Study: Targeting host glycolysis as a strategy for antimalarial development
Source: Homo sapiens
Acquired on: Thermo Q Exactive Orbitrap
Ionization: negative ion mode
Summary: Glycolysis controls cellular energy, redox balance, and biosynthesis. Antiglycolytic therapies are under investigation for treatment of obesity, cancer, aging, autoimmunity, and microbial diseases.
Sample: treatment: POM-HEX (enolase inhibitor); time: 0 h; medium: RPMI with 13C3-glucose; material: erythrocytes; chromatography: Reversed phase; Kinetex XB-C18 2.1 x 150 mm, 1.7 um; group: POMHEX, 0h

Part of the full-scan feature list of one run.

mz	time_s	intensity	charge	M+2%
121.050	5	7.9e3	-	-
187.133	8	8.3e3	-	-
167.081	9	8.1e3	-	-
80.000	9	7.6e3	-	-
219.007	9	6.2e3	-	-
94.040	10	7.9e3	-	-
204.903	10	7.6e3	-	-
76.002	10	7.1e3	-	-
160.060	11	9.4e3	-	-
181.097	11	6.4e3	-	-
189.077	11	7.5e3	-	-
118.021	12	7.4e3	-	-
123.030	13	8.9e3	-	-
92.033	13	8.7e3	-	-
61.988	13	8.7e3	-	-
144.102	13	6.6e3	-	-
99.055	15	6.9e3	-	-
149.023	15	9.3e3	-	-
121.024	15	6.6e3	-	-
131.008	16	9.1e3	-	-
82.016	16	8.0e3	-	-
115.001	16	7.3e3	-	-
131.089	16	7.0e3	-	-
147.029	17	9.2e3	-	-
180.049	17	8.2e3	-	-
183.004	17	7.8e3	-	-
63.991	17	7.7e3	-	-
118.931	18	7.7e3	-	-
252.135	18	6.3e3	-	-
121.051	18	7.8e3	-	-
305.023	18	7.8e3	-	-
118.968	18	7.3e3	-	-
83.049	18	6.7e3	-	-
125.927	20	7.8e3	-	-
75.018	21	7.1e3	-	-
143.009	21	8.8e3	-	-
223.118	21	6.8e3	-	-
194.093	22	8.7e3	-	-
238.119	22	8.5e3	-	-
101.006	22	7.5e3	-	-
142.061	22	7.3e3	-	-
125.023	23	8.3e3	-	-
183.004	24	6.5e3	-	-
201.112	25	8.7e3	-	-
73.039	25	9.9e3	-	-
152.001	28	8.8e3	-	-
187.133	28	8.7e3	-	-
168.029	29	9.8e3	-	-
195.051	29	7.9e3	-	-
225.088	30	9.6e3	-	-
184.035	30	7.6e3	-	-
147.029	31	9.7e3	-	-
75.026	31	8.6e3	-	-
307.080	31	8.8e3	-	-
223.118	31	6.7e3	-	-
165.055	31	6.5e3	-	-
192.077	32	8.9e3	-	-
140.082	32	8.0e3	-	-
116.931	32	7.1e3	-	-
207.105	32	6.4e3	-	-
165.029	33	9.8e3	-	-
183.004	33	9.1e3	-	-
157.011	33	7.9e3	-	-
219.007	33	7.3e3	-	-
121.024	33	6.8e3	-	-
125.023	34	8.9e3	-	-
142.995	34	8.2e3	-	-
173.056	34	8.1e3	-	-
205.072	34	7.5e3	-	-
77.011	34	6.7e3	-	-
116.919	35	8.2e3	-	-
318.974	37	8.7e3	-	-
305.023	37	8.5e3	-	-
213.149	38	7.4e3	-	-
253.119	39	7.9e3	-	-
149.023	39	7.9e3	-	-
167.056	41	8.5e3	-	-
118.968	41	6.8e3	-	-
82.016	41	6.8e3	-	-
170.027	42	1.0e4	-	-
168.077	42	9.4e3	-	-
97.028	42	8.7e3	-	-
211.133	42	8.6e3	-	-
121.051	42	8.3e3	-	-
159.065	42	8.2e3	-	-
183.004	42	8.2e3	-	-
180.049	42	7.2e3	-	-
101.006	42	9.2e3	-	-
242.220	42	8.9e3	-	-
175.995	42	8.9e3	-	-
183.040	42	8.7e3	-	-
165.055	42	8.6e3	-	-
115.002	42	8.2e3	-	-
201.113	42	7.9e3	-	-
99.055	42	7.8e3	-	-
127.998	43	9.8e3	-	-
168.029	43	9.7e3	-	-
130.058	44	8.6e3	-	-
63.991	44	7.8e3	-	-
118.049	45	8.5e3	-	-
163.075	45	6.3e3	-	-
152.001	45	8.6e3	-	-
89.924	48	8.6e3	-	-
187.133	48	9.2e3	-	-
171.047	48	7.4e3	-	-
202.025	49	1.0e4	-	-
218.958	49	9.1e3	-	-
159.065	49	8.9e3	-	-
118.021	49	7.2e3	-	-
186.051	50	6.3e3	-	-
192.077	51	7.6e3	-	-
109.022	52	9.7e3	-	-
275.966	52	9.5e3	-	-
109.998	52	9.4e3	-	-
80.964	52	9.2e3	-	-
179.082	52	9.0e3	-	-
211.133	52	8.9e3	-	-
143.009	52	8.2e3	-	-
123.030	52	6.0e3	-	-
124.998	52	9.9e3	-	-
160.060	52	9.5e3	-	-
83.049	54	7.1e3	-	-
119.008	55	8.8e3	-	-
213.149	56	9.7e3	-	-
94.040	56	9.4e3	-	-
157.011	56	8.6e3	-	-
197.056	56	7.0e3	-	-
172.072	56	7.3e3	-	-
183.138	56	7.1e3	-	-
139.022	57	9.2e3	-	-
180.066	57	9.0e3	-	-
90.922	57	8.2e3	-	-
142.974	57	7.4e3	-	-
138.038	57	7.2e3	-	-
125.927	58	9.9e3	-	-
223.118	58	8.1e3	-	-
134.060	58	7.6e3	-	-
232.869	60	1.0e4	-	-
116.919	60	9.7e3	-	-
173.056	60	8.9e3	-	-
73.039	60	7.9e3	-	-
164.071	61	9.4e3	-	-
123.044	61	9.1e3	-	-
77.012	61	7.5e3	-	-
186.051	62	1.0e4	-	-
125.023	62	9.5e3	-	-
151.014	62	8.4e3	-	-
171.047	62	8.2e3	-	-
141.054	62	8.0e3	-	-
434.266	62	9.0e3	-	-
163.039	62	8.6e3	-	-
115.022	63	8.5e3	-	-
168.077	63	8.4e3	-	-
238.119	63	7.7e3	-	-
225.088	65	9.3e3	-	-
129.066	97	9.7e3	-	-
223.118	99	8.5e3	-	-
155.107	100	9.5e3	-	-
180.077	100	1.0e4	-	-
96.031	103	7.6e3	-	-
97.028	104	1.0e4	-	-
132.019	104	8.2e3	-	-
185.081	105	9.3e3	-	-
173.056	105	7.8e3	-	-
194.937	106	9.1e3	-	-
229.057	106	8.5e3	-	-
328.058	107	7.7e3	-	-
167.056	109	1.0e4	-	-
197.092	109	9.2e3	-	-
137.054	109	8.5e3	-	-
144.040	110	8.6e3	-	-
130.094	111	8.3e3	-	-
260.104	111	7.1e3	-	-
141.054	112	8.8e3	-	-
170.027	113	9.7e3	-	-
159.065	113	8.5e3	-	-
60.987	113	8.1e3	-	-
109.022	113	9.3e3	-	-
162.055	115	9.1e3	-	-
338.989	116	8.7e3	-	-
90.932	116	8.1e3	-	-
118.050	117	9.9e3	-	-
141.010	117	7.8e3	-	-
187.133	117	9.2e3	-	-
198.051	117	8.5e3	-	-
118.950	118	8.9e3	-	-
149.023	118	8.6e3	-	-
151.061	119	9.1e3	-	-
165.055	120	9.2e3	-	-
264.161	120	9.2e3	-	-
103.030	120	8.0e3	-	-
152.070	121	7.6e3	-	-
115.022	122	8.5e3	-	-
209.093	122	7.2e3	-	-
197.092	123	1.0e4	-	-
173.056	123	7.0e3	-	-
185.056	124	9.1e3	-	-
68.014	124	9.2e3	-	-
131.008	126	1.0e4	-	-
162.055	126	8.8e3	-	-
260.104	126	7.7e3	-	-
115.001	126	7.5e3	-	-
138.038	127	9.0e3	-	-
347.040	127	8.4e3	-	-
270.943	127	8.3e3	-	-
193.061	127	8.0e3	-	-
118.931	127	7.6e3	-	-
118.050	128	9.3e3	-	-
108.027	128	9.2e3	-	-
178.050	128	8.1e3	-	-
192.077	128	7.6e3	-	-
238.119	128	9.4e3	-	-
172.097	128	9.1e3	-	-
157.970	128	8.6e3	-	-
75.026	128	8.3e3	-	-
211.133	128	8.0e3	-	-
144.040	128	7.9e3	-	-
208.072	128	7.3e3	-	-
73.039	131	7.4e3	-	-
204.903	131	8.1e3	-	-
171.047	132	8.9e3	-	-
190.949	132	8.8e3	-	-
186.051	132	8.3e3	-	-
151.014	132	7.1e3	-	-
142.013	133	8.6e3	-	-
163.039	133	7.5e3	-	-
172.957	134	9.6e3	-	-
185.056	134	9.2e3	-	-
86.000	134	7.6e3	-	-
125.023	135	1.0e4	-	-
260.104	135	9.5e3	-	-
207.105	135	8.8e3	-	-
211.133	135	7.5e3	-	-
183.004	135	7.0e3	-	-
210.921	135	6.8e3	-	-
148.039	136	9.0e3	-	-
209.093	136	8.3e3	-	-
168.077	137	8.0e3	-	-
151.061	138	1.0e4	-	-
164.034	138	9.9e3	-	-
160.039	138	7.4e3	-	-
143.990	139	7.4e3	-	-
177.066	139	6.9e3	-	-
223.118	139	9.3e3	-	-
130.094	139	8.1e3	-	-
74.031	139	7.9e3	-	-
167.082	139	7.8e3	-	-
137.054	140	8.9e3	-	-
121.024	140	6.8e3	-	-
142.086	141	8.9e3	-	-
184.035	141	7.7e3	-	-
203.082	142	8.4e3	-	-
209.067	142	7.6e3	-	-
173.056	142	8.9e3	-	-
69.010	142	6.4e3	-	-
73.039	143	9.6e3	-	-
210.060	143	9.0e3	-	-
118.049	143	7.9e3	-	-
139.022	144	7.1e3	-	-
118.968	145	8.0e3	-	-
270.943	146	9.2e3	-	-
177.058	146	9.1e3	-	-
205.072	146	8.3e3	-	-
213.149	146	7.9e3	-	-
165.055	146	7.8e3	-	-
159.065	146	7.1e3	-	-
99.055	146	6.7e3	-	-
264.161	146	8.1e3	-	-
130.058	146	7.7e3	-	-
148.039	147	8.8e3	-	-
223.118	148	7.8e3	-	-
101.006	149	7.5e3	-	-
237.973	149	8.9e3	-	-
232.869	149	6.7e3	-	-
149.023	150	8.9e3	-	-
204.903	150	7.5e3	-	-
168.077	151	1.0e4	-	-
214.072	151	9.2e3	-	-
141.054	151	8.7e3	-	-
137.054	151	7.7e3	-	-
167.081	153	8.0e3	-	-
204.026	153	7.5e3	-	-
116.931	153	7.4e3	-	-
176.933	153	7.3e3	-	-
121.051	153	7.3e3	-	-
163.039	154	9.2e3	-	-
193.061	155	8.0e3	-	-
152.071	155	7.4e3	-	-
165.030	155	7.4e3	-	-
180.059	156	6.5e3	-	-
218.958	157	7.7e3	-	-
123.038	157	7.5e3	-	-
144.040	157	9.6e3	-	-
94.040	157	8.6e3	-	-
205.072	157	7.3e3	-	-
159.047	158	8.6e3	-	-
125.023	158	8.4e3	-	-
124.003	158	8.0e3	-	-
305.023	158	7.0e3	-	-
141.054	159	8.3e3	-	-
143.020	160	9.3e3	-	-
242.220	160	9.2e3	-	-
144.102	160	8.8e3	-	-
210.060	160	7.8e3	-	-
141.010	160	6.9e3	-	-
171.065	162	1.0e4	-	-
89.924	162	1.0e4	-	-
130.094	162	8.7e3	-	-
118.931	162	7.4e3	-	-
138.038	163	8.2e3	-	-
92.033	163	8.2e3	-	-
208.072	164	7.3e3	-	-
172.957	164	9.1e3	-	-
237.973	164	9.0e3	-	-
219.007	164	8.6e3	-	-
213.149	164	7.3e3	-	-
115.001	164	7.2e3	-	-
198.051	165	1.0e4	-	-
180.059	165	9.3e3	-	-
153.041	165	8.1e3	-	-
177.077	165	7.5e3	-	-
116.931	165	7.3e3	-	-
63.991	165	6.3e3	-	-
171.047	167	7.7e3	-	-
91.930	167	6.5e3	-	-
172.072	168	7.1e3	-	-
148.039	168	9.1e3	-	-
99.055	168	6.7e3	-	-
116.919	169	7.7e3	-	-
88.047	170	1.0e4	-	-
80.964	170	8.5e3	-	-
170.027	170	8.5e3	-	-
167.056	170	8.4e3	-	-
121.998	170	6.9e3	-	-
118.968	170	6.5e3	-	-
94.040	170	6.4e3	-	-
101.006	171	6.9e3	-	-
211.133	172	8.5e3	-	-
116.931	172	7.2e3	-	-
434.266	173	8.9e3	-	-
210.060	173	7.8e3	-	-
353.049	173	6.4e3	-	-
369.925	178	6.8e3	-	-
